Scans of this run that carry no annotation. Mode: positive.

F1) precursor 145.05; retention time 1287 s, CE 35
144.48   1000

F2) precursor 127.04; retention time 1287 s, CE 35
108.95   1000

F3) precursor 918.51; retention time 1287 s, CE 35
432.00   11; 900.22   25; 901.13   33; 918.13   1000

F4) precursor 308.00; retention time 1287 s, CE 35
137.88   38; 233.87   90; 266.70   160; 271.84   76; 280.07   214; 281.87   28; 287.70   70; 290.72   1000

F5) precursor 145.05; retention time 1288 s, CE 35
144.56   1000

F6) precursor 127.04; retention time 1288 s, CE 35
126.59   1000

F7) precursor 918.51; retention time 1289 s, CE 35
431.90   246; 900.14   495; 901.12   1000

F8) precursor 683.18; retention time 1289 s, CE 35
272.77   13; 314.73   74; 484.70   24; 502.62   345; 520.50   1000; 646.63   21; 664.51   200; 682.80   35

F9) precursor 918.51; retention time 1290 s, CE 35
431.95   237; 900.09   547; 901.20   1000

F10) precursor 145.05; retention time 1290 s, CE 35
144.53   1000

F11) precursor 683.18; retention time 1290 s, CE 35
272.70   16; 314.74   83; 484.56   29; 502.60   364; 520.53   1000; 646.58   14; 664.50   157; 682.81   31

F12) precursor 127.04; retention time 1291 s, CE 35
126.60   1000

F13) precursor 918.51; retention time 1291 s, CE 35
431.99   10; 900.14   23; 901.15   37; 918.12   1000

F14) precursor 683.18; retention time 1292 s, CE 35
272.77   10; 296.66   13; 314.69   75; 484.69   25; 502.57   355; 520.49   1000; 544.58   10; 646.61   17; 664.54   167; 682.84   20

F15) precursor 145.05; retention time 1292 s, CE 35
144.61   1000

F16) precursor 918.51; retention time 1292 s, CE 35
413.96   46; 415.12   68; 431.94   134; 432.98   268; 433.77   60; 559.19   24; 594.02   55; 595.13   85; 596.18   30; 738.81   24; 757.29   29; 884.23   86; 901.13   772; 902.21   1000

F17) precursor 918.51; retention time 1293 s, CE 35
431.97   230; 900.15   565; 901.19   1000

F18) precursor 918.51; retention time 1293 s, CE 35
414.00   50; 415.02   51; 432.02   78; 433.06   217; 433.98   39; 558.75   33; 594.22   61; 595.09   66; 757.04   62; 883.15   37; 884.19   38; 900.46   114; 901.15   725; 902.24   1000

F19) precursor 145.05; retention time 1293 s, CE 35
131.83   1000

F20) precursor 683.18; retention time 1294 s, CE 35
272.65   12; 296.66   17; 314.68   70; 484.59   28; 502.58   379; 520.50   1000; 544.63   12; 646.39   18; 664.56   164; 682.82   23

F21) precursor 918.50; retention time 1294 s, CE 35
432.00   267; 900.12   610; 901.12   1000

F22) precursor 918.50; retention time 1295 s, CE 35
302.88   47; 413.98   48; 431.91   167; 433.03   297; 433.89   53; 594.12   61; 594.94   86; 755.60   40; 757.29   38; 758.31   49; 883.02   72; 884.18   56; 901.11   1000; 902.18   908

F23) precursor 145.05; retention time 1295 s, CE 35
144.55   1000

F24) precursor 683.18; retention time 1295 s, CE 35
272.69   10; 296.70   12; 314.67   65; 484.59   34; 502.60   349; 520.53   1000; 646.55   22; 664.55   179

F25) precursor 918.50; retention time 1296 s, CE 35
431.89   300; 900.08   518; 901.09   1000

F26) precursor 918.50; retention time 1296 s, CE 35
397.05   41; 414.52   37; 415.17   33; 416.25   40; 431.92   333; 433.12   204; 464.64   45; 559.05   57; 594.15   34; 595.07   77; 882.97   31; 884.35   34; 901.04   802; 902.20   1000

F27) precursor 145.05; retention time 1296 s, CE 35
144.59   1000

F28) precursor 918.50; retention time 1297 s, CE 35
414.91   63; 416.02   43; 431.94   163; 432.98   254; 434.10   163; 594.94   43; 596.20   87; 739.62   34; 758.10   75; 883.23   35; 885.21   51; 901.36   98; 902.11   1000; 903.10   990

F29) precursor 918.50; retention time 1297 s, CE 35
431.92   211; 900.13   690; 901.13   1000

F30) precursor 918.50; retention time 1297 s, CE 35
302.75   25; 414.84   37; 432.05   144; 433.05   187; 454.22   23; 464.62   21; 593.84   28; 595.06   84; 756.73   40; 758.05   27; 883.05   26; 884.28   58; 901.01   740; 902.18   1000

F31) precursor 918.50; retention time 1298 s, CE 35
413.90   48; 415.04   27; 431.89   135; 433.02   135; 434.11   204; 578.05   27; 579.24   25; 596.23   40; 773.49   25; 884.00   38; 885.02   55; 885.69   28; 902.08   1000; 903.21   857

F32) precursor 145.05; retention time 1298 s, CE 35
144.53   1000

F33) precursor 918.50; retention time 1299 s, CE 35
432.00   10; 900.16   24; 901.24   39; 918.14   1000

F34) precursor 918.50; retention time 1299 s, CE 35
414.01   55; 415.09   71; 432.01   237; 433.07   273; 433.94   85; 454.57   58; 595.03   126; 596.11   46; 757.02   50; 883.08   54; 884.29   53; 900.50   206; 901.19   877; 902.14   1000

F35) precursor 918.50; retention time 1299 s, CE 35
302.68   65; 415.18   51; 416.04   53; 431.98   189; 433.01   151; 433.94   53; 558.98   74; 594.04   49; 596.12   93; 756.97   59; 758.09   59; 885.27   94; 902.04   1000; 903.13   937

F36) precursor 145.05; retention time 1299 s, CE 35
144.49   1000

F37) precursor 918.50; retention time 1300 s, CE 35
431.96   9; 900.15   22; 901.11   41; 918.12   1000

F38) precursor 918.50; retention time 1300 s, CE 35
302.72   46; 414.04   60; 414.85   48; 431.93   191; 432.96   240; 594.21   74; 595.18   83; 610.68   43; 757.05   75; 758.14   47; 883.18   49; 884.23   100; 901.17   1000; 902.09   993

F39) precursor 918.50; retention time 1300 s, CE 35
413.95   40; 415.01   66; 431.97   100; 432.94   178; 434.04   145; 577.93   40; 594.98   59; 596.10   62; 758.07   36; 885.10   104; 900.09   39; 901.48   140; 902.11   809; 903.24   1000

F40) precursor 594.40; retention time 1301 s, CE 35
575.94   7; 577.10   6; 594.01   1000

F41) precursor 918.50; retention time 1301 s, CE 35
431.99   273; 900.18   646; 901.13   1000

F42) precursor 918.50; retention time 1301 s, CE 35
302.81   47; 414.00   51; 414.97   56; 431.91   207; 432.96   241; 558.95   38; 594.08   47; 595.09   72; 610.70   25; 757.04   80; 883.12   72; 884.15   74; 901.09   924; 902.18   1000

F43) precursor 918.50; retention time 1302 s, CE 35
302.57   43; 415.10   59; 431.99   126; 433.15   159; 434.14   100; 464.71   49; 595.05   59; 757.35   40; 758.10   47; 773.55   55; 884.30   46; 885.19   55; 902.16   1000; 903.12   791

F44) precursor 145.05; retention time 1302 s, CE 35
144.51   1000

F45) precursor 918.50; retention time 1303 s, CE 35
431.90   272; 900.12   509; 901.08   1000

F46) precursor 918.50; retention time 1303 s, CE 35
302.71   117; 414.02   63; 415.06   98; 431.99   164; 433.05   246; 454.39   97; 577.19   48; 595.04   105; 756.25   71; 772.69   53; 882.98   61; 884.03   77; 901.09   833; 902.24   1000

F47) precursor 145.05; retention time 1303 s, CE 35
144.49   1000

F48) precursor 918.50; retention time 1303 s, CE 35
302.63   55; 416.17   22; 432.03   86; 433.08   120; 434.08   85; 558.98   24; 595.14   44; 596.16   74; 757.04   35; 758.04   97; 884.10   42; 885.24   91; 902.12   969; 903.15   1000

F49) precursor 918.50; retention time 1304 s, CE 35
432.07   190; 900.12   492; 901.13   1000

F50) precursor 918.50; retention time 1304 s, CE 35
302.72   72; 414.01   53; 414.91   40; 431.98   223; 432.92   292; 433.89   33; 454.56   39; 558.83   65; 593.89   45; 595.11   96; 757.06   47; 884.11   128; 901.10   919; 902.22   1000

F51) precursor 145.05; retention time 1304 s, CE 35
144.56   1000

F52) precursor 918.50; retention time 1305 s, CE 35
413.94   29; 414.95   39; 416.16   31; 432.00   110; 433.00   128; 434.01   163; 594.16   41; 596.11   58; 758.25   67; 759.13   29; 884.33   51; 885.18   55; 902.16   1000; 903.07   973

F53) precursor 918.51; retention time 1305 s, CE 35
431.91   9; 900.10   22; 901.07   39; 918.11   1000

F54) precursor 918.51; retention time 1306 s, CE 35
302.73   52; 415.06   59; 431.96   162; 433.07   265; 433.94   41; 558.87   32; 576.96   29; 594.43   47; 595.10   89; 756.79   106; 883.23   38; 884.29   65; 901.12   1000; 902.18   981

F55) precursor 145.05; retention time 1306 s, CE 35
144.51   1000

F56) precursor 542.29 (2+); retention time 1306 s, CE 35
294.59   129; 324.55   52; 385.89   22; 447.98   156; 451.21   21; 451.92   85; 455.10   17; 456.27   269; 467.12   17; 532.32   19; 533.01   33; 591.98   41; 609.91   1000; 610.93   125

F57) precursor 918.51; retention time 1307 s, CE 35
432.01   259; 900.14   538; 901.11   1000

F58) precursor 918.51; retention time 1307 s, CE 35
302.64   31; 413.97   54; 414.96   67; 432.05   179; 433.04   224; 558.89   32; 594.24   40; 595.15   103; 756.52   38; 757.33   25; 884.12   75; 900.51   183; 901.13   533; 902.24   1000

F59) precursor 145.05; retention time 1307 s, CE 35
144.53   1000

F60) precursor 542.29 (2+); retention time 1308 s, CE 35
294.53   134; 324.54   44; 385.76   24; 447.97   164; 451.49   37; 452.10   68; 455.64   55; 456.35   227; 466.95   19; 532.76   38; 591.96   41; 609.95   1000; 610.92   111; 618.36   18

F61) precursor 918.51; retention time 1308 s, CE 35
432.03   9; 900.25   25; 901.19   40; 918.13   1000

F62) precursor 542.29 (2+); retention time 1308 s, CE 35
294.59   126; 324.51   39; 385.95   18; 447.94   166; 451.30   17; 452.01   86; 455.73   65; 456.39   216; 466.77   30; 532.94   42; 592.00   39; 609.94   1000; 611.05   111; 618.48   19

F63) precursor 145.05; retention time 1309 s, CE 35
144.53   1000

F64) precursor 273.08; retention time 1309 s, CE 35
168.80   769; 226.08   838; 226.75   1000; 238.14   231; 244.83   520; 255.75   933; 264.30   126; 270.72   156

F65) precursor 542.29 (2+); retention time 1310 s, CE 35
294.53   117; 324.51   48; 371.02   16; 385.88   24; 447.94   153; 451.86   85; 455.86   86; 456.50   176; 467.15   17; 532.86   45; 591.94   35; 609.88   1000; 610.94   51; 618.16   20

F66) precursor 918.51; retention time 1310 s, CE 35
431.99   225; 900.18   541; 901.19   1000

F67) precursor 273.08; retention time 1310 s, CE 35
156.81   286; 212.76   215; 244.99   288; 255.95   1000

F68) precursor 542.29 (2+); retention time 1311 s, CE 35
294.60   102; 324.55   32; 447.91   114; 448.91   52; 451.88   62; 452.58   33; 455.82   63; 456.46   182; 457.51   39; 533.13   44; 591.97   70; 593.11   25; 609.94   1000; 610.97   438

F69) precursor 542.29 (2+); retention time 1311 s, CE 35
294.56   136; 324.53   46; 447.96   146; 449.01   32; 452.06   84; 455.68   39; 456.30   224; 457.45   26; 466.92   21; 533.06   44; 592.05   43; 609.96   1000; 610.98   280; 618.19   26

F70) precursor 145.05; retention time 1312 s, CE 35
144.54   1000

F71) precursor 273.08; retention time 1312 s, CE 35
238.92   384; 242.84   1000; 244.98   881; 256.97   523

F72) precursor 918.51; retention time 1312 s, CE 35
431.95   10; 900.15   24; 901.16   41; 918.15   1000

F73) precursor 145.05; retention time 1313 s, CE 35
144.52   1000

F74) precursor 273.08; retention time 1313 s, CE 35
172.22   29; 195.07   45; 226.26   43; 236.85   122; 254.74   1000; 255.75   210

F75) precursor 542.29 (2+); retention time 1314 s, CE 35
294.55   123; 324.54   50; 370.92   19; 385.76   25; 447.92   162; 451.84   90; 455.31   20; 456.31   264; 532.51   47; 533.15   20; 591.94   36; 609.87   1000; 610.87   35; 618.51   15

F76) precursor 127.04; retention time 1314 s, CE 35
126.62   1000

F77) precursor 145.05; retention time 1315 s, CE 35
144.60   1000

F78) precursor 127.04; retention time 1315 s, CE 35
126.67   1000

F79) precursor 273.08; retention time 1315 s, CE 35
196.81   250; 213.82   154; 214.89   183; 223.79   377; 230.07   187; 243.97   213; 244.80   1000

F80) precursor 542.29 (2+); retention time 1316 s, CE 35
294.49   124; 324.58   37; 370.85   20; 385.78   27; 447.93   172; 451.83   77; 455.70   80; 456.39   214; 532.83   48; 542.68   31; 592.00   32; 609.93   1000; 610.90   24; 618.21   17

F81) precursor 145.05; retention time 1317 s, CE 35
135.06   1; 144.67   1000

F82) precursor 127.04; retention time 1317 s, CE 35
126.54   1000; 127.52   11

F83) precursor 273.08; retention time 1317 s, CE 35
126.93   22; 212.82   298; 223.15   60; 226.79   268; 227.76   78; 231.78   49; 242.78   81; 244.84   181; 255.76   1000; 269.90   200

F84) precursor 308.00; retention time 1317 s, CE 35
180.83   45; 242.18   33; 243.77   65; 248.77   248; 262.73   48; 272.71   368; 277.72   57; 278.79   43; 279.70   100; 289.01   224; 289.70   1000; 290.76   490; 298.34   46; 305.76   42

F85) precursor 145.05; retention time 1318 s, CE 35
144.55   1000

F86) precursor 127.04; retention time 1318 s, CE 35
126.62   1000

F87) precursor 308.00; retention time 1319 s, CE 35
209.76   71; 248.77   42; 278.95   112; 280.81   314; 287.83   65; 290.70   1000; 292.20   35

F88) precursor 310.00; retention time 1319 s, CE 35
261.97   47; 264.97   102; 266.08   34; 266.80   86; 277.13   130; 290.84   484; 291.79   1000; 292.77   737

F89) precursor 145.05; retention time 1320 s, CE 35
144.55   1000

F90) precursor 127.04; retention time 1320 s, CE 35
126.61   1000

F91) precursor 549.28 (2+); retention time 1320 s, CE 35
294.56   113; 324.53   51; 455.70   88; 456.41   314; 458.87   44; 461.86   1000; 462.96   54; 486.00   45; 486.64   42; 618.34   257; 623.29   94; 623.98   238; 755.49   39; 917.58   157

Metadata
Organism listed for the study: Solanum lycopersicum
Acquired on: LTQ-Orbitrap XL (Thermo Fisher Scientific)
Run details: organism: Solanum lycopersicum; tissue: fruit; dev stage: stage 4 fruit; cultivar: Micro-Tom; ecotype: Micro-Tom
Data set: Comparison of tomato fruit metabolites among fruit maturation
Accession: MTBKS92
